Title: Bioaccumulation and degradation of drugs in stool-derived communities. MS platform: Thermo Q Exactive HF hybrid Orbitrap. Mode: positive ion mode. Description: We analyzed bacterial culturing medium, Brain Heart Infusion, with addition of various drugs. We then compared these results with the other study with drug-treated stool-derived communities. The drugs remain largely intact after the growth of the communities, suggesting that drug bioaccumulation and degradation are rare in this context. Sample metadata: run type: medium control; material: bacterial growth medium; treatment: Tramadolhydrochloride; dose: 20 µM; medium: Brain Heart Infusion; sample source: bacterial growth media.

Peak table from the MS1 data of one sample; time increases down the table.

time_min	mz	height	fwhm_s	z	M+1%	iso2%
2.10	241.1548	4.6e6	3	-	-	-
2.10	159.1128	1.1e6	3	-	-	-
2.10	301.2232	7.7e5	2	-	-	-
2.10	147.0765	7.5e5	2	-	-	-
2.10	226.1549	6.1e5	2	-	-	-
2.10	280.1659	4.5e5	4	-	-	-
2.10	238.1079	3.6e5	2	-	-	-
2.11	269.0883	4.6e6	3	1	11	-
2.11	132.1132	4.2e6	2	-	-	-
2.11	485.3450	3.0e6	3	1	30	-
2.11	564.3509	2.3e6	2	1	24	-
2.11	199.1442	1.2e6	5	-	-	-
2.11	739.4140	1.2e6	2	-	-	-
2.11	213.0873	1.2e6	3	-	-	-
2.11	215.1391	1.2e6	3	-	-	-
2.11	447.2605	6.7e5	8	1	34	-
2.11	154.0976	5.4e5	3	-	-	-
2.11	407.2390	3.9e6	3	1	19	-
2.11	503.2000	2.2e6	2	1	26	-
2.11	256.2022	1.6e6	2	-	-	-
2.11	449.2742	1.0e6	3	-	-	-
2.11	576.3504	9.6e5	2	-	-	-
2.11	335.0438	9.6e5	4	-	-	-
2.11	465.2477	5.3e5	2	-	-	-
2.11	245.1290	5.2e5	2	-	-	-
2.12	231.1166	3.1e6	9	-	-	-
2.12	110.0716	2.4e6	2	-	-	-
2.12	562.3351	2.2e6	2	-	-	-
2.12	443.2503	1.5e6	3	-	-	-
2.12	271.1649	1.3e6	3	-	-	-
2.12	282.1926	1.2e6	2	-	-	-
2.12	673.3195	1.1e6	3	1	34	-
2.12	287.1712	1.1e6	2	-	-	-
2.12	82.0536	9.7e5	2	-	-	-
2.12	482.2975	7.0e5	3	-	-	-
2.12	293.2334	6.4e5	2	-	-	-
2.12	249.1602	6.3e5	3	-	-	-
2.12	387.2603	5.0e5	3	-	-	-
2.12	305.1502	4.8e5	3	-	-	-
2.12	234.1055	4.7e5	2	-	-	-
2.12	134.1177	4.7e5	2	-	-	-
2.12	685.4023	4.1e5	2	-	-	-
2.13	238.1915	2.9e6	2	1	25	-
2.13	141.9587	1.7e6	4	-	-	-
2.13	314.1790	1.2e6	3	-	-	-
2.13	150.0775	1.1e6	2	-	-	-
2.13	234.1125	1.1e6	2	-	-	-
2.13	266.1028	6.5e5	2	-	-	-
2.13	69.7058	5.2e5	3	-	-	-
2.13	791.4161	4.9e5	4	-	-	-
2.13	81.0457	4.0e5	2	-	-	-
2.13	665.3063	3.9e5	4	-	-	-
2.13	156.8353	3.7e5	4	-	-	-
2.13	140.0899	4.6e6	2	-	-	-
2.13	357.2287	3.9e6	2	1	27	-
2.13	169.0972	2.6e6	3	-	-	-
2.13	344.1819	2.0e6	2	-	-	-
2.13	649.3325	1.2e6	3	1	32	-
2.13	350.2074	9.9e5	3	-	-	-
2.13	694.4143	8.6e5	2	-	-	-
2.13	233.1033	7.8e5	2	-	-	-
2.13	69.7046	7.2e5	4	-	-	-
2.13	544.3138	7.1e5	2	-	-	-
2.13	137.0711	6.1e5	2	-	-	-
2.13	282.1819	5.8e5	3	-	-	-
2.13	159.0917	5.5e5	2	-	-	-
2.13	686.3998	4.8e5	2	-	-	-
2.13	226.1186	4.4e5	4	-	-	-
2.13	210.1236	3.9e5	3	-	-	-
2.13	685.3667	3.6e5	2	-	-	-
2.14	304.1769	4.2e6	2	-	-	-
2.14	83.0496	3.5e6	2	-	-	-
2.14	324.1458	3.4e6	2	-	-	-
2.14	195.1607	3.4e6	2	-	-	-
2.14	224.1759	3.1e6	2	-	-	-
2.14	297.1268	2.7e6	3	-	-	-
2.14	528.2488	1.8e6	2	-	-	-
2.14	207.1131	1.4e6	2	-	-	-
2.14	67.5474	8.9e5	3	-	-	-
2.14	273.1449	7.8e5	3	-	-	-
2.14	364.2234	7.4e5	2	-	-	-
2.14	431.2322	6.9e5	6	-	-	-
2.14	176.0821	5.9e5	2	-	-	-
2.14	67.5485	5.8e5	3	-	-	-
2.14	185.0921	4.5e5	5	-	-	-
2.15	754.4507	7.7e5	2	1	38	-
2.15	118.0977	7.5e5	2	-	-	-
2.15	271.1896	6.3e5	3	-	-	-
2.15	98.0717	5.2e5	2	-	-	-
2.15	275.1059	5.1e5	2	-	-	-
2.15	396.2243	4.3e5	2	-	-	-
2.15	394.2338	4.1e5	4	-	-	-
2.15	304.1657	2.3e6	2	-	-	-
2.15	183.1129	2.1e6	3	-	-	-
2.15	294.1674	1.6e6	2	-	-	-
2.15	202.1551	1.2e6	2	-	-	-
2.15	680.3989	8.7e5	2	-	-	-
2.15	386.2760	7.4e5	4	-	-	-
2.15	236.1371	6.3e5	3	-	-	-
2.15	484.3136	6.2e5	2	-	-	-
